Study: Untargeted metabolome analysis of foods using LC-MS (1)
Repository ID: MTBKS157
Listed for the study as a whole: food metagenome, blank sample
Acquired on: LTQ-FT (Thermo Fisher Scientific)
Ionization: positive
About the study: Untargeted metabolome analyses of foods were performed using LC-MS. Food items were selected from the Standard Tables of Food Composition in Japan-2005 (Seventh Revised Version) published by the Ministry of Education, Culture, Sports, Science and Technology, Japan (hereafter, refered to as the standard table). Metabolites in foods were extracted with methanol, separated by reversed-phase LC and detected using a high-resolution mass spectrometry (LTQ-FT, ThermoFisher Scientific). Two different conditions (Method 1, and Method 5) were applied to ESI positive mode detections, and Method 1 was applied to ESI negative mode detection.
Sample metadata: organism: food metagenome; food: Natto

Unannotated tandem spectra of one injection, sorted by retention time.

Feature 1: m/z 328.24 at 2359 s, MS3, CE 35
197.117:33%, 215.052:16%, 243.161:100%, 283.992:6%, 311.193:10%

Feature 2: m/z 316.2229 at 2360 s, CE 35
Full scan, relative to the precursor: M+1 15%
157.080:14%, 184.943:100%

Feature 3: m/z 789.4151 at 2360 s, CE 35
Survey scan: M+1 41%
577.333:100%, 700.448:10%

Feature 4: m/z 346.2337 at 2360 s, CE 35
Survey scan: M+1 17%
187.121:10%, 215.094:100%, 233.172:5%, 328.261:21%

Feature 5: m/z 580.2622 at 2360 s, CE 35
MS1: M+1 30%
187.099:6%, 263.204:6%, 302.246:4%, 318.028:5%, 377.311:6%
403.203:9%, 415.113:5%, 421.308:8%, 431.139:43%, 449.154:100%
534.382:5%, 544.347:12%, 561.598:9%, 562.353:31%

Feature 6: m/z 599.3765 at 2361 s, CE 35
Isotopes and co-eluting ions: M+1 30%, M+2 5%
239.019:7%, 284.061:19%, 316.291:5%, 369.143:20%, 397.180:100%
494.320:7%, 581.369:7%

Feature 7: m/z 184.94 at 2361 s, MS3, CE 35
156.979:100%

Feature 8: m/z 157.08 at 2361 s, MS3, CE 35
85.945:100%, 89.032:25%, 113.987:41%

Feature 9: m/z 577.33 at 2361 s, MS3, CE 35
226.067:53%, 235.180:8%, 341.205:37%, 374.217:12%, 443.154:7%
445.227:6%, 460.391:9%, 462.264:9%, 471.239:49%, 480.225:24%
488.323:100%, 542.319:30%, 559.351:64%, 560.390:89%

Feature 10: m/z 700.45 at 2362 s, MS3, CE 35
376.226:36%, 447.291:11%, 475.382:8%, 488.335:22%, 518.114:13%
535.398:45%, 585.423:17%, 586.145:13%, 601.416:16%, 603.639:7%
665.330:31%, 672.406:25%, 682.397:72%, 683.349:100%

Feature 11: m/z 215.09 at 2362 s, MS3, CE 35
142.084:4%, 169.072:4%, 187.042:100%

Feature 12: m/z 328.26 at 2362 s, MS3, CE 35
197.193:23%, 215.085:23%, 224.975:8%, 243.153:100%, 255.131:4%
311.194:5%

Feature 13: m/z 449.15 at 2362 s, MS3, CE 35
170.031:10%, 186.488:11%, 187.103:42%, 259.110:16%, 263.083:47%
277.170:30%, 302.115:34%, 320.145:21%, 385.149:10%, 386.206:17%
403.253:46%, 404.246:11%, 421.253:88%, 431.152:100%

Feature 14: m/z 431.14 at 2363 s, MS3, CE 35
186.973:5%, 259.037:7%, 315.769:5%, 320.278:4%, 385.096:13%
386.099:43%, 403.283:100%, 413.067:15%, 414.146:5%

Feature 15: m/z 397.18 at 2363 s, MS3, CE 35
239.054:8%, 284.106:73%, 298.209:11%, 326.194:4%, 369.253:100%

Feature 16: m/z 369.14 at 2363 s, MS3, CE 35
211.066:12%, 239.178:100%, 281.194:6%, 284.267:26%, 298.223:7%
352.208:84%

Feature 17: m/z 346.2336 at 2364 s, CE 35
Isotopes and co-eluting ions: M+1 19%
187.137:11%, 215.013:100%, 233.182:6%, 328.179:23%

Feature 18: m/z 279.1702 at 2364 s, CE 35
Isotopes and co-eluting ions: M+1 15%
85.909:55%, 165.995:100%, 233.148:14%, 261.069:11%

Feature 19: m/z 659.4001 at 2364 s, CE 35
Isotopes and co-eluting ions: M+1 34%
441.297:19%, 455.241:10%, 526.302:11%, 536.307:5%, 540.310:4%
554.279:100%, 641.350:8%

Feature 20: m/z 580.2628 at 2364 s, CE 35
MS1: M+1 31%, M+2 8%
186.975:7%, 300.205:5%, 302.142:4%, 318.143:6%, 377.178:11%
386.172:5%, 403.190:11%, 421.197:9%, 431.149:41%, 449.141:100%
534.420:5%, 544.195:12%, 561.342:9%, 562.303:36%

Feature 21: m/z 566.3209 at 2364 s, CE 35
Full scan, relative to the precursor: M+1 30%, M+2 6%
201.048:7%, 253.172:13%, 269.084:8%, 277.039:12%, 300.194:6%
314.141:27%, 366.228:32%, 414.267:5%, 432.199:7%, 449.245:20%
459.260:4%, 477.224:100%, 530.409:5%, 548.357:12%

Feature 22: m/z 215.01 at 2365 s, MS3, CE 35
168.974:4%, 187.090:100%

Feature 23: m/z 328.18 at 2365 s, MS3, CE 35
197.117:9%, 215.163:9%, 225.095:5%, 243.103:100%, 309.994:6%
311.155:8%

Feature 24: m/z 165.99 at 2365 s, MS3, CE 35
120.014:100%, 148.915:10%

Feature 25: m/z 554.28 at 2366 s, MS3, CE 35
213.206:5%, 326.238:8%, 342.231:25%, 377.971:12%, 423.292:37%
425.297:9%, 437.151:43%, 441.292:98%, 455.264:100%, 469.262:6%
508.252:13%, 509.253:17%, 526.365:97%, 536.272:67%

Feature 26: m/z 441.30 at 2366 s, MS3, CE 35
211.224:4%, 213.117:14%, 228.993:17%, 294.258:8%, 312.191:14%
324.028:12%, 328.111:15%, 342.188:72%, 370.044:8%, 378.090:6%
395.215:12%, 413.245:100%, 423.278:18%

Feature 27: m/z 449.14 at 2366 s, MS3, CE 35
170.043:15%, 187.071:51%, 235.214:7%, 259.173:22%, 263.107:60%
277.227:35%, 302.034:28%, 320.248:21%, 329.203:8%, 385.292:11%
386.142:20%, 403.201:31%, 421.259:73%, 431.227:100%

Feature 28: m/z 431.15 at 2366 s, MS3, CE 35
284.028:8%, 301.952:7%, 312.304:5%, 320.175:14%, 328.861:4%
330.277:8%, 384.979:15%, 386.040:34%, 403.165:100%, 413.163:31%

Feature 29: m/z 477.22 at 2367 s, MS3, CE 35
296.337:8%, 314.095:55%, 346.121:10%, 364.067:27%, 431.162:6%
432.189:23%, 449.271:100%, 459.173:45%

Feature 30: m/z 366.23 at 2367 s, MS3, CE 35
249.041:6%, 277.119:100%

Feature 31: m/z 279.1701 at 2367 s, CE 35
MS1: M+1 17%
85.970:60%, 166.042:100%, 233.073:13%, 261.152:11%

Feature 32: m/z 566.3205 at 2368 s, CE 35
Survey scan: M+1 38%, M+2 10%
201.000:9%, 253.091:11%, 269.127:8%, 277.134:11%, 300.184:5%
314.115:34%, 366.123:29%, 414.216:6%, 432.169:5%, 449.174:17%
459.189:5%, 477.169:100%, 530.325:6%, 548.295:13%

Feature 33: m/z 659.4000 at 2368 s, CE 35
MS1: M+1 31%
441.298:20%, 455.266:8%, 526.269:9%, 536.215:6%, 540.363:5%
554.242:100%, 641.387:8%

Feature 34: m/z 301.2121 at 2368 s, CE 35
142.010:100%, 255.175:8%, 283.226:9%

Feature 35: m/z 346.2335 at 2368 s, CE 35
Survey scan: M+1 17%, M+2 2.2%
187.138:10%, 188.094:8%, 215.015:65%, 216.062:100%, 234.206:8%
311.147:6%, 328.146:4%, 329.307:29%

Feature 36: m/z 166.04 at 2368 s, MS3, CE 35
120.025:100%, 147.962:4%, 148.906:8%

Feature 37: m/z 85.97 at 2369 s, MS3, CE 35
68.877:100%

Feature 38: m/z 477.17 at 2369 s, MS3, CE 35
268.437:5%, 269.192:4%, 277.233:6%, 296.223:10%, 314.175:42%
346.134:14%, 364.095:25%, 431.505:8%, 432.216:20%, 449.274:100%
459.293:41%

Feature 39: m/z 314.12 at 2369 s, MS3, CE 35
200.992:100%, 268.557:13%, 269.211:99%, 296.284:8%

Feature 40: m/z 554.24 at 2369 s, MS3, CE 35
212.985:6%, 342.325:24%, 378.244:11%, 409.181:7%, 423.301:39%
425.247:9%, 437.141:38%, 441.377:84%, 455.206:100%, 469.166:5%
508.305:14%, 509.445:14%, 526.372:81%, 536.398:79%

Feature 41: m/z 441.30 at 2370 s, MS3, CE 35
185.026:6%, 211.223:5%, 212.893:19%, 229.139:26%, 312.292:23%
324.025:8%, 328.167:26%, 342.084:39%, 370.114:9%, 378.083:6%
396.294:6%, 413.271:100%, 423.400:18%

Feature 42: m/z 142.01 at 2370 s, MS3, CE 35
69.846:6%, 71.992:7%, 82.980:5%, 99.969:5%, 106.986:9%
114.049:9%, 122.005:7%, 123.991:100%

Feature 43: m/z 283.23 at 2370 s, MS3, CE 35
167.927:6%, 237.106:24%, 239.149:18%, 255.304:100%, 265.067:12%

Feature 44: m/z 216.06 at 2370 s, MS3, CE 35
143.070:5%, 187.009:16%, 188.113:100%

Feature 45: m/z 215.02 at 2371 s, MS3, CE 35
187.104:100%

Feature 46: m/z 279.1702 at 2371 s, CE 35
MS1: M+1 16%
85.928:59%, 165.999:100%, 233.160:14%, 250.945:5%, 261.163:16%

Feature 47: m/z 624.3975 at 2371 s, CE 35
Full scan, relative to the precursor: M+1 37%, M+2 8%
214.924:16%, 328.182:20%, 346.297:100%, 383.253:73%, 384.235:16%
509.330:24%, 510.358:60%, 528.482:16%, 558.126:17%, 605.581:44%
606.334:39%, 607.429:17%, 611.405:16%, 615.462:23%

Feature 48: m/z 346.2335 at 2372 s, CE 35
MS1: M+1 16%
187.034:9%, 188.146:8%, 214.979:84%, 216.010:100%, 233.207:6%
234.170:5%, 311.235:4%, 328.304:8%, 329.253:35%

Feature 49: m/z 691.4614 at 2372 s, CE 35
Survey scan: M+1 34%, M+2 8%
408.316:32%, 460.938:29%, 489.414:42%, 536.591:34%, 552.893:34%
587.053:60%, 622.849:34%, 631.471:55%, 633.760:36%, 638.577:44%
640.827:83%, 653.518:49%, 673.571:35%, 682.421:100%

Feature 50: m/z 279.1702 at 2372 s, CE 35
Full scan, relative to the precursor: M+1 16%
85.978:59%, 86.967:13%, 165.995:100%, 166.965:54%, 233.078:8%
234.201:13%, 261.173:8%, 262.177:14%

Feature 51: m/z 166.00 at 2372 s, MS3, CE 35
119.956:100%, 148.836:15%

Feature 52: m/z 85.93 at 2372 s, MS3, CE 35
68.909:100%

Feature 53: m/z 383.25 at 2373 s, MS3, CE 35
155.330:35%, 229.280:100%, 286.166:46%

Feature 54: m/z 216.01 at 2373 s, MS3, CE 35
143.060:5%, 187.171:24%, 188.120:100%

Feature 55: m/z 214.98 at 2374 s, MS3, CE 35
142.111:7%, 187.080:100%

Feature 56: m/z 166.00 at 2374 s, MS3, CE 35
119.971:100%, 149.034:9%

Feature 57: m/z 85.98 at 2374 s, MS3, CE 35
69.028:100%

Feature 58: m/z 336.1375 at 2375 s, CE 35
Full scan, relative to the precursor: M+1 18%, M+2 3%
319.151:100%

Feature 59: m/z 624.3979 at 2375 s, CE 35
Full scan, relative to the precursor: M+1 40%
266.246:27%, 277.114:29%, 383.296:69%, 452.369:30%, 455.279:24%
468.033:25%, 537.589:28%, 558.499:26%, 565.748:36%, 596.829:36%
605.429:33%, 606.489:96%, 607.420:58%, 615.199:100%

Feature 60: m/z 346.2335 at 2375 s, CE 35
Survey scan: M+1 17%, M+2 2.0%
187.040:10%, 188.143:7%, 215.017:79%, 216.081:100%, 233.192:6%
234.167:6%, 328.308:5%, 329.285:33%

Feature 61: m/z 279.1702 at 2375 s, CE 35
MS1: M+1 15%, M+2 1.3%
85.969:66%, 86.915:23%, 165.989:100%, 167.053:79%, 233.110:8%
234.158:17%, 261.083:6%, 262.158:14%

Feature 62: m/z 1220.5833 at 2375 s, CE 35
484.327:16%, 915.458:13%, 916.472:14%, 933.463:17%, 997.422:18%
998.475:12%, 1014.467:33%, 1015.464:54%, 1032.419:100%, 1085.472:32%
1086.513:45%, 1103.411:74%, 1202.562:48%, 1203.601:14%

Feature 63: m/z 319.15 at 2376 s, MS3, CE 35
130.053:5%, 133.002:5%, 170.057:45%, 188.120:5%, 197.985:6%
225.083:11%, 243.047:100%, 271.229:25%, 273.119:11%, 277.160:8%
291.047:13%, 301.118:14%

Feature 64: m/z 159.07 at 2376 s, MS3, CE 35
130.092:18%, 130.705:13%, 132.200:100%

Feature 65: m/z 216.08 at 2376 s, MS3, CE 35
143.149:5%, 170.020:6%, 186.966:12%, 188.082:100%

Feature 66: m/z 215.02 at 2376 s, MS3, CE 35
169.152:4%, 187.110:100%

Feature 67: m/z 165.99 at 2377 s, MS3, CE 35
120.015:100%, 149.008:18%

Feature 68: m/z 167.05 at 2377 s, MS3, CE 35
120.926:100%

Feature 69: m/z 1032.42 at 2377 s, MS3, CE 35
718.308:19%, 735.321:10%, 769.412:7%, 799.385:17%, 816.458:20%
836.475:12%, 900.433:16%, 914.482:8%, 931.495:21%, 979.378:11%
988.599:54%, 997.527:12%, 1014.418:54%, 1015.468:100%

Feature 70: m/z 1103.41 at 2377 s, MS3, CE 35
450.572:9%, 592.371:11%, 613.213:10%, 870.417:21%, 887.703:23%
905.386:10%, 988.415:14%, 989.633:11%, 1002.379:54%, 1059.551:50%
1068.550:9%, 1069.339:9%, 1085.534:100%, 1086.523:79%

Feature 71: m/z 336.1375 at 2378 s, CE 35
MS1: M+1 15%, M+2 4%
319.140:100%

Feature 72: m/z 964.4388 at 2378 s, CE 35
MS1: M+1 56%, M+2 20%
651.417:7%, 652.494:8%, 668.334:13%, 669.311:21%, 686.338:44%
793.356:7%, 798.462:14%, 799.417:10%, 815.495:33%, 816.478:69%
833.417:100%, 929.367:18%, 946.453:19%, 947.493:9%

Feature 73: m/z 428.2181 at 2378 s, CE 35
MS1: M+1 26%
219.077:22%, 247.040:100%

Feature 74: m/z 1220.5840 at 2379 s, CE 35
484.311:27%, 916.435:27%, 998.370:34%, 1014.538:49%, 1015.467:81%
1016.509:37%, 1032.418:100%, 1033.520:58%, 1085.492:30%, 1086.469:67%
1103.538:98%, 1104.559:47%, 1202.501:40%, 1203.494:56%

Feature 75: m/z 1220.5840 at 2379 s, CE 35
484.379:12%, 915.464:18%, 916.429:21%, 933.450:16%, 997.416:18%
998.385:22%, 1014.456:29%, 1015.452:61%, 1032.479:100%, 1085.421:32%
1086.418:41%, 1103.548:86%, 1201.856:13%, 1202.578:57%

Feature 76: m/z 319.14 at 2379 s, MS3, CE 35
129.978:7%, 132.942:5%, 170.070:44%, 188.016:7%, 198.124:6%
225.067:12%, 243.062:100%, 271.208:24%, 273.058:10%, 277.210:8%
291.145:9%, 301.160:11%

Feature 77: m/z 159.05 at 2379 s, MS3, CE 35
129.821:11%, 132.010:100%, 142.135:25%

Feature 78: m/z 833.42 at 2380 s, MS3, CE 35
558.197:8%, 670.345:6%, 687.312:16%, 688.308:4%, 704.337:6%
781.414:7%, 798.397:26%, 799.424:15%, 815.554:100%, 816.472:98%

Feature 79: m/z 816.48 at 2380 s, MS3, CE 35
559.297:17%, 595.222:8%, 653.216:10%, 669.796:13%, 670.484:8%
687.547:12%, 688.435:9%, 741.921:8%, 764.219:11%, 780.328:8%
781.394:19%, 782.408:11%, 798.395:100%, 799.469:80%

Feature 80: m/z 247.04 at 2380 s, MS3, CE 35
219.147:100%

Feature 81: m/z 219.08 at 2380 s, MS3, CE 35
71.945:7%, 119.925:100%

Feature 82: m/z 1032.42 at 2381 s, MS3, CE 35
657.501:15%, 674.580:17%, 693.147:17%, 735.260:22%, 816.356:26%
899.638:17%, 900.248:16%, 931.557:61%, 971.659:31%, 988.566:81%
997.580:50%, 998.411:15%, 1014.591:100%, 1015.586:63%

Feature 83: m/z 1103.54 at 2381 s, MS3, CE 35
450.566:21%, 613.540:13%, 628.473:15%, 693.407:14%, 707.326:23%
869.272:15%, 880.219:15%, 939.404:20%, 1002.516:23%, 1059.388:65%
1068.558:41%, 1069.275:35%, 1085.538:73%, 1086.304:100%

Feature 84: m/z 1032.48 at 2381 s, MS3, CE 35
618.965:26%, 711.266:16%, 799.491:11%, 851.531:17%, 915.414:16%
917.691:17%, 931.612:100%, 952.276:11%, 971.389:11%, 988.551:34%
997.786:38%, 998.626:36%, 1014.452:66%, 1015.560:56%

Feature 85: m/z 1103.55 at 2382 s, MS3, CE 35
707.094:18%, 728.466:17%, 814.373:14%, 852.657:9%, 860.008:9%
887.734:11%, 905.564:23%, 969.015:12%, 1002.510:21%, 1059.659:30%
1068.490:64%, 1069.479:40%, 1085.453:38%, 1086.509:100%

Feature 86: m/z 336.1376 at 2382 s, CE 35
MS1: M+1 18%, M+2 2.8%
319.144:100%

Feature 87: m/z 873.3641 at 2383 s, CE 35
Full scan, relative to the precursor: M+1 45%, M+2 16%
557.365:22%, 558.246:32%, 575.282:55%, 576.312:22%, 593.303:52%
703.243:13%, 721.395:46%, 738.330:90%, 739.268:48%, 756.346:100%
837.309:11%, 838.418:14%, 855.347:26%, 856.453:13%

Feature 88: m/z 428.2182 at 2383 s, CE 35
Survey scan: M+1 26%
219.170:22%, 246.991:100%

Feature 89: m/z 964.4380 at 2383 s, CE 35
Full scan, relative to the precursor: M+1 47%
540.282:8%, 651.269:7%, 652.368:8%, 668.390:13%, 669.344:19%
686.317:39%, 798.442:12%, 799.324:10%, 815.495:33%, 816.362:69%
833.324:100%, 929.487:20%, 946.403:24%, 947.440:8%

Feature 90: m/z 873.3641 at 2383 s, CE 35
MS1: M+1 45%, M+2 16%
557.431:20%, 558.267:34%, 575.281:64%, 576.225:37%, 593.274:62%
721.302:44%, 722.278:17%, 738.331:89%, 739.296:81%, 740.284:18%
756.290:100%, 757.398:33%, 855.318:21%, 856.403:27%

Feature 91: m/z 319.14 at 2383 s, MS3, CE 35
130.052:5%, 132.970:4%, 169.982:47%, 188.048:5%, 198.059:5%
225.070:14%, 243.053:100%, 271.126:22%, 273.029:11%, 277.110:9%
291.086:13%, 301.087:13%
